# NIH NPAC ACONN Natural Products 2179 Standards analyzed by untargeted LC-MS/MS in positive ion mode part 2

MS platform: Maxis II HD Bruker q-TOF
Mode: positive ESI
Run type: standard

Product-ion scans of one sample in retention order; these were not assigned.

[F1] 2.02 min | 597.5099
95.012 79
154.986 132
170.955 157
321.929 79
395.481 98
404.495 96
472.488 95
498.496 92
519.495 353
528.496 999
529.004 303
529.507 118
537.513 80
545.975 88

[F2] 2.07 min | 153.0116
78.995 227
97.009 999
101.016 93
108.961 73
108.989 60
109.010 87
110.019 150
114.010 69
118.021 124
123.008 465
123.094 72
140.983 359
141.015 274
141.992 116

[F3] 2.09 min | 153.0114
78.998 274
92.007 232
97.009 999
101.013 242
104.994 260
107.985 89
108.993 122
109.011 202
110.020 363
118.016 280
123.008 375
140.981 118
141.018 294
141.992 154

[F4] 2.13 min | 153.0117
78.996 377
79.022 112
88.992 180
90.978 86
97.008 999
101.013 75
104.994 163
110.019 337
118.017 139
123.010 363
124.984 87
140.980 401
141.017 285
141.985 278

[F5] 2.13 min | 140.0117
78.997 263
88.991 59
91.933 55
92.984 66
97.007 999
97.996 79
99.006 321
110.011 121
110.983 88
117.009 92
119.998 93
122.968 75
124.963 280
125.973 75

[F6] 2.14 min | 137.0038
74.011 44
77.987 194
78.995 51
79.022 33
86.003 215
86.992 555
95.010 999
95.998 838
97.004 127
102.951 36
104.014 426
116.007 113
120.965 33
125.013 46

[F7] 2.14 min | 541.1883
185.071 96
249.069 89
250.073 93
277.061 168
278.069 169
279.075 101
291.113 133
292.119 90
319.107 198
329.093 82
347.103 218
379.130 999
380.137 435
541.187 200

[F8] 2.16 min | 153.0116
78.996 173
88.993 121
97.009 999
101.013 210
104.995 167
108.993 181
109.012 222
110.021 151
118.019 335
122.971 213
123.007 217
139.002 146
140.980 212
141.017 335

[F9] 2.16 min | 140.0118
78.995 482
80.993 397
92.978 98
93.983 118
97.009 999
98.980 143
99.002 902
101.996 135
104.973 102
106.966 106
110.008 139
117.014 257
124.966 598
125.002 109

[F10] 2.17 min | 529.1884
174.056 176
198.055 68
201.067 479
202.073 215
203.081 48
252.064 41
279.080 62
297.087 873
298.092 219
349.121 140
366.154 66
367.130 999
368.131 122
529.184 215

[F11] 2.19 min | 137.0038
77.988 161
86.004 159
86.993 526
87.930 52
88.000 33
95.010 999
95.999 727
97.001 92
99.007 39
102.954 24
104.014 301
116.009 85
120.960 25
125.013 38

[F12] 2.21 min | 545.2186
182.084 166
183.091 44
235.122 41
261.110 47
279.119 58
280.115 40
295.072 43
307.138 40
321.122 60
353.150 175
365.150 105
383.162 953
384.164 109
545.219 999
